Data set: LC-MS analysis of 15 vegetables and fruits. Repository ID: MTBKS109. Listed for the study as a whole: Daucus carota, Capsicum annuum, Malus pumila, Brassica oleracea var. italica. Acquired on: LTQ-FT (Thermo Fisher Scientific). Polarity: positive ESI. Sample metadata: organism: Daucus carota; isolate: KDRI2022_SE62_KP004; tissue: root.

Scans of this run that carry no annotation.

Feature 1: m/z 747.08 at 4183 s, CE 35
267.11 [51]  288.18 [27]  301.31 [79]  352.28 [51]  382.20 [25]  407.33 [62]  454.86 [44]  463.12 [52]  503.81 [66]  515.47 [40]  519.17 [93]  542.14 [31]  543.21 [27]  574.19 [24]  608.33 [37]  609.36 [32]  612.77 [42]  648.79 [68]  681.54 [33]  686.48 [85]  728.27 [100]  729.60 [80]

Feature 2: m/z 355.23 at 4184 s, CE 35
144.91 [1]  163.00 [17]  197.05 [1]  209.05 [1]  239.08 [1]  241.28 [1]  243.24 [1]  247.13 [1]  267.05 [2]  297.10 [1]  300.40 [1]  313.79 [31]  319.05 [3]  327.09 [2]  331.02 [2]  331.80 [5]  335.13 [1]  337.26 [100]

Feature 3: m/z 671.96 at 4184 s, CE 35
235.17 [41]  322.78 [62]  339.33 [39]  380.96 [64]  407.45 [38]  469.31 [37]  479.24 [67]  500.22 [65]  510.23 [64]  513.42 [40]  536.13 [53]  540.27 [38]  542.28 [50]  551.28 [54]  569.41 [41]  572.72 [45]  622.84 [41]  625.40 [46]  627.40 [75]  636.39 [49]  653.51 [100]  654.28 [86]

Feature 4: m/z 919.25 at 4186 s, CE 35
287.14 [100]

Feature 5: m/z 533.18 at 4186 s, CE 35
160.93 [3]  163.02 [7]  185.08 [2]  188.87 [1]  233.06 [2]  311.06 [2]  325.24 [2]  340.99 [2]  350.09 [1]  372.84 [3]  395.19 [100]  423.58 [1]  434.30 [1]  475.23 [1]  487.22 [3]  499.88 [2]  515.39 [7]

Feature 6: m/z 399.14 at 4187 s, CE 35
194.99 [2]  227.25 [3]  271.09 [5]  276.22 [4]  277.31 [2]  295.05 [2]  309.17 [4]  311.16 [5]  321.25 [6]  325.26 [6]  339.15 [6]  341.22 [3]  352.25 [3]  353.36 [8]  363.10 [6]  367.32 [6]  373.22 [2]  375.34 [3]  378.19 [3]  380.25 [17]  381.10 [100]  382.12 [2]

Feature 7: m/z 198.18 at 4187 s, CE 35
66.90 [14]  68.83 [44]  71.91 [17]  78.85 [24]  80.89 [52]  82.84 [100]  85.96 [20]  92.87 [47]  94.90 [48]  96.96 [93]  99.98 [23]  107.00 [63]  108.92 [15]  110.90 [36]  113.97 [24]  120.93 [48]  124.97 [22]  128.09 [26]  135.06 [18]  152.00 [22]  156.10 [19]  179.98 [55]

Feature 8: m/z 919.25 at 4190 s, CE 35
287.04 [100]  581.18 [1]  625.03 [1]  879.00 [1]

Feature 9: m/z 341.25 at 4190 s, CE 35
247.29 [2]  307.30 [6]  325.21 [100]

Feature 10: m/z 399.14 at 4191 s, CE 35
149.15 [3]  154.94 [3]  241.19 [3]  250.14 [3]  253.45 [3]  255.15 [8]  258.16 [4]  276.38 [4]  277.25 [4]  281.11 [3]  282.15 [3]  309.11 [4]  311.20 [5]  321.19 [19]  327.03 [3]  339.23 [4]  353.05 [3]  367.26 [4]  371.31 [6]  380.19 [13]  381.10 [100]  382.30 [4]

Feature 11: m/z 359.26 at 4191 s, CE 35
124.71 [2]  134.95 [2]  137.01 [3]  228.00 [3]  229.34 [2]  251.06 [8]  265.28 [4]  285.13 [2]  296.10 [2]  299.34 [3]  302.21 [2]  305.20 [2]  313.15 [5]  315.25 [4]  317.78 [2]  323.16 [17]  327.91 [3]  332.24 [1]  341.18 [100]  342.14 [5]  343.78 [3]  351.17 [2]

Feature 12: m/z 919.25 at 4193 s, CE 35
287.16 [100]  581.19 [1]  776.62 [1]  815.12 [1]

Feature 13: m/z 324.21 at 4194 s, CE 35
211.96 [3]  268.19 [100]  306.05 [2]

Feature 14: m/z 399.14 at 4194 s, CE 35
167.12 [4]  211.00 [4]  267.24 [3]  268.19 [3]  278.26 [4]  283.21 [10]  285.34 [4]  296.22 [3]  299.13 [3]  301.04 [6]  311.31 [10]  321.22 [30]  325.10 [4]  339.04 [6]  353.07 [5]  355.13 [3]  356.48 [4]  357.96 [5]  363.36 [6]  364.28 [3]  380.50 [41]  381.10 [100]

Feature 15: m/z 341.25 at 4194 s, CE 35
247.04 [1]  269.27 [1]  307.18 [4]  325.22 [100]

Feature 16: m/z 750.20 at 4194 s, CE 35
376.40 [78]  421.30 [22]  426.23 [21]  447.22 [59]  605.31 [66]  611.07 [19]  614.31 [47]  615.27 [23]  619.23 [27]  631.68 [24]  634.29 [25]  652.23 [88]  660.13 [20]  669.59 [42]  687.31 [58]  689.58 [26]  703.34 [33]  704.04 [53]  706.43 [34]  714.02 [30]  731.49 [100]  732.29 [32]

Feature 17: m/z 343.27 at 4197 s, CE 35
307.17 [4]  325.21 [100]

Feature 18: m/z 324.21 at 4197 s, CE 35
212.07 [3]  268.09 [100]  306.05 [2]

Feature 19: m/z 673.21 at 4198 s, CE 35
247.38 [28]  423.57 [53]  437.37 [28]  463.32 [17]  464.59 [19]  466.84 [20]  467.46 [43]  494.15 [41]  495.40 [18]  525.88 [16]  537.54 [33]  584.43 [33]  598.75 [43]  601.63 [30]  613.13 [27]  632.25 [24]  636.48 [15]  637.14 [100]  641.28 [21]  654.32 [78]  655.43 [48]  656.37 [20]

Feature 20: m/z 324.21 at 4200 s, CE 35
211.98 [3]  268.12 [100]  292.14 [1]  306.17 [1]

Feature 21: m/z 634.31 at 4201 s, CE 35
209.11 [15]  221.15 [7]  237.93 [11]  295.06 [8]  313.08 [40]  320.20 [5]  322.91 [9]  326.21 [7]  358.65 [18]  359.25 [93]  385.35 [14]  402.23 [23]  461.02 [29]  476.30 [5]  487.53 [11]  488.32 [12]  505.21 [100]  552.67 [5]  559.33 [18]  598.78 [5]  616.23 [5]  617.24 [9]

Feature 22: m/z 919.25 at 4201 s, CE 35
287.00 [100]  288.05 [33]  288.67 [1]  754.96 [2]  797.47 [1]  901.25 [2]  902.33 [2]

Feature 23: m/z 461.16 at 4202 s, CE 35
160.97 [2]  199.07 [2]  255.17 [2]  291.14 [25]  298.79 [2]  313.27 [1]  323.09 [100]  345.41 [1]  359.18 [1]  398.26 [3]  415.30 [1]  425.88 [2]  429.12 [55]  443.01 [5]  443.70 [2]  460.96 [1]

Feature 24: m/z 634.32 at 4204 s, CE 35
191.21 [6]  208.99 [8]  235.00 [4]  238.10 [7]  262.93 [4]  295.07 [6]  303.24 [5]  313.07 [24]  323.11 [11]  325.43 [6]  326.33 [4]  359.14 [67]  385.34 [10]  402.08 [24]  461.05 [100]  478.94 [4]  487.21 [5]  488.26 [13]  505.28 [92]  559.31 [19]  599.00 [11]  617.30 [5]

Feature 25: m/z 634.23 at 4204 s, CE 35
191.07 [7]  208.97 [10]  221.05 [3]  222.92 [7]  235.09 [10]  238.06 [12]  313.20 [28]  323.17 [11]  326.33 [4]  327.25 [4]  359.08 [87]  380.99 [4]  385.15 [18]  402.18 [29]  413.09 [4]  461.01 [88]  488.10 [22]  505.21 [100]  559.34 [10]  598.80 [9]  616.38 [13]  617.46 [4]

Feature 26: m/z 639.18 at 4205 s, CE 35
185.07 [1]  291.10 [7]  321.07 [1]  323.12 [2]  339.33 [3]  501.10 [100]  620.82 [2]  621.42 [2]

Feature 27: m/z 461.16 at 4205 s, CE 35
148.98 [1]  161.01 [4]  177.07 [3]  199.05 [3]  291.21 [22]  295.05 [1]  310.41 [1]  323.08 [52]  337.11 [1]  429.18 [100]  443.07 [1]

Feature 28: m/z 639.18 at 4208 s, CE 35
185.04 [2]  291.15 [3]  323.20 [3]  339.13 [4]  349.21 [1]  501.09 [100]

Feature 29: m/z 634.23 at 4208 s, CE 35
208.94 [5]  235.07 [2]  238.07 [3]  249.18 [2]  291.20 [6]  295.13 [6]  313.10 [9]  323.12 [11]  325.24 [4]  326.38 [3]  359.17 [34]  385.34 [5]  402.22 [12]  429.14 [3]  460.96 [100]  478.31 [4]  479.06 [5]  488.09 [6]  505.25 [40]  559.40 [7]  598.98 [5]  616.08 [3]

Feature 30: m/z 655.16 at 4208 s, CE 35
291.13 [4]  317.14 [1]  322.27 [1]  323.41 [2]  355.25 [1]  365.14 [1]  421.22 [2]  442.39 [1]  487.22 [2]  517.07 [100]  521.24 [1]  533.63 [1]  610.36 [1]  635.95 [2]  636.58 [3]  637.41 [2]
